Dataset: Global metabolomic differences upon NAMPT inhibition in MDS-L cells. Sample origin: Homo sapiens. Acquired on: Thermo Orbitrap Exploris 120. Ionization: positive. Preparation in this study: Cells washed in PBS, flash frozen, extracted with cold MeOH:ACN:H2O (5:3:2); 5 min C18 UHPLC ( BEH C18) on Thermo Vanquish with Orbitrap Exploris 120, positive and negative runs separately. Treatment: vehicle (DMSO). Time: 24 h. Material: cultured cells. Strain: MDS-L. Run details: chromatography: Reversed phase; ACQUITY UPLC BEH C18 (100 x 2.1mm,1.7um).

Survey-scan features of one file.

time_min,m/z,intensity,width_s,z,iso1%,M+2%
2.08,464.314,5.5e4,2,-,-,-
2.08,196.017,4.2e4,5,-,-,-
2.09,130.533,3.4e5,19,-,-,-
2.09,99.014,3.1e5,4,-,-,-
2.09,211.169,2.2e5,2,-,-,-
2.09,272.295,2.1e5,2,-,-,-
2.09,242.284,1.8e5,3,-,-,-
2.09,273.254,1.8e5,3,-,-,-
2.09,726.561,1.6e5,9,1,27,-
2.09,134.097,1.5e5,1,-,-,-
2.09,746.570,1.4e5,11,-,-,-
2.09,706.594,1.4e5,2,-,-,-
2.09,850.555,1.3e5,4,-,-,-
2.09,730.539,1.1e5,9,1,73,-
2.09,769.593,1.0e5,3,-,-,-
2.09,269.211,9.1e4,3,-,-,-
2.09,772.585,8.7e4,4,-,-,-
2.09,123.964,8.6e4,2,-,-,-
2.09,398.341,8.3e4,2,-,-,-
2.09,265.177,7.6e4,3,-,-,-
2.09,163.990,7.5e4,4,-,-,-
2.09,792.591,7.3e4,9,-,-,-
2.09,134.095,7.1e4,2,-,-,-
2.09,566.889,7.0e4,4,-,-,-
2.09,109.524,6.3e4,6,-,-,-
2.09,742.575,4.9e4,4,-,-,-
2.09,738.543,4.8e4,6,-,-,-
2.09,754.061,4.8e4,2,-,-,-
2.09,124.087,4.1e5,1,-,-,-
2.09,212.237,3.6e5,2,-,-,-
2.09,808.584,3.3e5,9,1,38,-
2.09,724.528,3.3e5,4,1,48,-
2.09,352.291,2.0e5,9,2,49,-
2.09,191.164,1.7e5,2,-,-,-
2.09,101.071,1.4e5,4,-,-,-
2.09,99.055,1.4e5,2,-,-,-
2.09,718.576,1.4e5,8,-,-,-
2.09,351.214,1.4e5,8,-,-,-
2.09,704.524,1.3e5,12,-,-,-
2.09,811.669,1.2e5,9,-,-,-
2.09,748.528,1.2e5,7,-,-,-
2.09,360.362,1.2e5,5,-,-,-
2.09,69.070,1.1e5,2,-,-,-
2.09,175.148,1.1e5,2,-,-,-
2.09,397.325,1.0e5,7,-,-,-
2.09,813.685,9.9e4,11,1,55,-
2.09,187.126,9.8e4,4,-,-,-
2.09,344.289,9.4e4,9,-,-,-
2.09,306.895,8.9e4,9,-,-,-
2.09,488.873,7.5e4,5,-,-,-
2.09,740.523,7.5e4,10,-,-,-
2.09,333.204,7.4e4,6,-,-,-
2.09,735.574,7.4e4,11,-,-,-
2.09,741.528,6.3e4,2,-,-,-
2.09,696.497,6.2e4,8,-,-,-
2.09,76.039,6.1e4,6,-,-,-
2.09,255.232,6.0e4,5,-,-,-
2.09,87.004,5.9e4,7,-,-,-
2.09,405.225,5.9e4,7,-,-,-
2.09,393.225,5.6e4,10,-,-,-
2.09,311.222,5.4e4,7,-,-,-
2.09,137.988,4.8e4,3,-,-,-
2.09,115.112,4.7e4,2,-,-,-
2.09,536.166,4.4e4,4,-,-,-
2.09,166.097,4.3e4,6,-,-,-
2.10,258.279,3.2e5,2,1,26,-
2.10,255.159,3.1e5,1,-,-,-
2.10,158.964,2.6e5,2,-,-,-
2.10,409.220,2.3e5,3,-,-,-
2.10,416.352,2.2e5,2,-,-,-
2.10,223.169,1.6e5,3,-,-,-
2.10,139.112,1.6e5,2,-,-,-
2.10,193.159,1.4e5,2,-,-,-
2.10,400.265,1.2e5,10,-,-,-
2.10,746.606,1.0e5,8,-,-,-
2.10,806.569,9.7e4,6,1,60,-
2.10,183.988,9.3e4,3,-,-,-
2.10,750.544,8.7e4,12,1,67,-
2.10,352.898,8.6e4,6,-,-,-
2.10,297.243,7.9e4,4,-,-,-
2.10,716.560,7.5e4,10,-,-,-
2.10,707.542,7.0e4,11,-,-,-
2.10,131.035,6.7e4,1,-,-,-
2.10,495.199,6.7e4,2,-,-,-
2.10,767.578,6.6e4,10,-,-,-
2.10,281.248,5.4e4,5,-,-,-
2.10,147.984,4.2e4,4,-,-,-
2.10,185.989,4.2e4,3,-,-,-
2.10,167.107,4.1e4,4,-,-,-
2.10,505.241,3.4e4,3,-,-,-
2.10,725.557,3.4e5,9,-,-,-
2.10,768.554,3.0e5,10,1,46,17
2.10,780.553,2.6e5,10,1,62,-
2.10,810.602,2.6e5,11,1,44,25
2.10,754.537,2.3e5,9,1,55,-
2.10,174.128,1.9e5,118,-,-,-
2.10,420.764,1.4e5,8,2,64,-
2.10,766.538,1.4e5,2,1,38,-
2.10,768.590,1.3e5,10,-,-,-
2.10,440.870,1.2e5,5,-,-,-
2.10,498.902,1.1e5,6,-,-,-
2.10,363.214,7.1e4,4,-,-,-
2.10,435.235,7.0e4,10,-,-,-
2.10,836.617,6.4e4,9,-,-,-
2.10,746.510,5.7e4,4,-,-,-
2.10,776.559,4.8e4,4,-,-,-
2.10,88.112,4.7e4,4,-,-,-
2.10,728.522,4.1e4,5,-,-,-
2.11,784.587,1.7e5,11,1,70,-
2.11,195.174,1.7e5,1,-,-,-
2.11,227.125,1.2e5,1,-,-,-
2.11,832.583,1.0e5,5,-,-,-
2.11,135.081,8.7e4,2,-,-,-
2.11,502.302,8.4e4,2,-,-,-
2.11,155.994,8.4e4,5,-,-,-
2.11,834.601,6.7e4,8,-,-,-
2.11,790.537,6.2e4,5,-,-,-
2.11,430.840,5.7e4,2,-,-,-
2.11,319.188,5.0e4,3,-,-,-
2.11,420.259,5.0e4,2,-,-,-
2.11,116.524,4.7e4,4,-,-,-
2.11,177.164,1.4e5,2,-,-,-
2.11,153.127,7.9e4,2,-,-,-
2.11,323.147,5.8e4,2,-,-,-
2.11,722.513,5.5e4,2,-,-,-
2.11,180.138,5.2e4,2,-,-,-
2.11,86.097,5.2e4,3,-,-,-
2.11,238.907,4.7e4,10,-,-,-
2.11,794.568,4.3e4,2,-,-,-
2.11,100.012,3.5e4,3,-,-,-
2.11,295.227,3.3e5,2,1,16,-
2.11,313.238,2.4e5,2,-,-,-
2.11,159.969,1.7e5,27,-,-,-
2.11,348.326,1.6e5,2,-,-,-
2.11,301.076,1.5e5,2,-,-,-
2.11,375.212,1.2e5,2,-,-,-
2.11,151.075,1.2e5,3,-,-,-
2.11,294.865,8.6e4,9,-,-,-
2.11,171.138,8.5e4,6,-,-,-
2.11,305.172,7.5e4,3,-,-,-
2.11,175.112,6.3e4,1,-,-,-
2.11,328.248,6.0e4,2,-,-,-
2.11,138.995,5.7e4,4,-,-,-
2.11,795.574,5.1e4,3,-,-,-
2.11,140.996,4.7e4,4,-,-,-
2.11,271.227,4.5e4,2,-,-,-
2.11,277.216,4.2e4,2,-,-,-
2.11,299.110,3.9e4,3,-,-,-
2.11,388.269,3.4e4,2,-,-,-
2.11,519.292,3.1e4,2,-,-,-
2.11,702.563,3.0e4,2,-,-,-
2.12,279.093,4.3e5,2,1,25,-
2.12,192.138,1.4e5,2,-,-,-
2.12,213.600,8.9e4,1,-,-,-
2.12,794.606,8.8e4,11,-,-,-
2.12,376.306,6.8e4,1,-,-,-
2.12,524.371,5.9e4,4,-,-,-
2.12,335.219,5.8e4,4,-,-,-
2.12,477.246,4.4e4,3,-,-,-
2.12,833.587,4.2e4,3,-,-,-
2.12,432.763,4.0e4,3,-,-,-
2.12,197.154,3.9e4,2,-,-,-
2.12,756.550,3.9e4,2,-,-,-
2.12,256.300,3.9e5,3,1,16,-
2.12,90.507,1.8e5,4,-,-,-
2.12,430.914,1.7e5,7,-,-,-
2.12,493.241,1.1e5,3,-,-,-
2.12,272.258,1.0e5,2,-,-,-
2.12,248.170,9.4e4,10,-,-,-
2.12,80.948,8.3e4,5,-,-,-
2.12,593.017,6.1e4,1,-,-,-
2.12,346.223,6.0e4,2,-,-,-
2.12,283.190,5.6e4,2,-,-,-
2.12,618.090,5.0e4,1,-,-,-
2.12,383.259,4.8e4,3,-,-,-
2.12,386.327,4.4e4,2,-,-,-
2.12,165.091,4.2e4,1,-,-,-
2.12,239.164,3.3e4,2,-,-,-
2.12,408.759,3.3e4,2,-,-,-
2.12,491.261,3.1e4,1,-,-,-
2.12,409.257,3.0e4,2,-,-,-
2.13,383.243,7.0e4,3,-,-,-
2.13,441.210,6.5e4,2,-,-,-
2.13,307.188,5.7e4,3,-,-,-
2.13,595.014,5.6e4,1,-,-,-
2.13,381.225,5.4e4,3,-,-,-
2.13,374.290,3.4e4,2,-,-,-
2.13,172.005,3.0e4,2,-,-,-
2.13,791.540,2.8e4,2,-,-,-
2.13,279.157,4.7e5,2,1,17,-
2.13,330.337,3.9e5,2,1,23,-
2.13,113.071,2.9e5,1,-,-,-
2.13,418.280,1.5e5,2,-,-,-
2.13,439.209,7.8e4,2,-,-,-
2.13,516.317,3.6e4,2,-,-,-
2.13,726.505,2.9e4,2,-,-,-
2.14,314.305,1.9e5,2,1,19,-
2.14,446.311,1.7e5,2,1,33,-
2.14,323.183,8.5e4,3,-,-,-
2.14,274.201,8.0e4,4,-,-,-
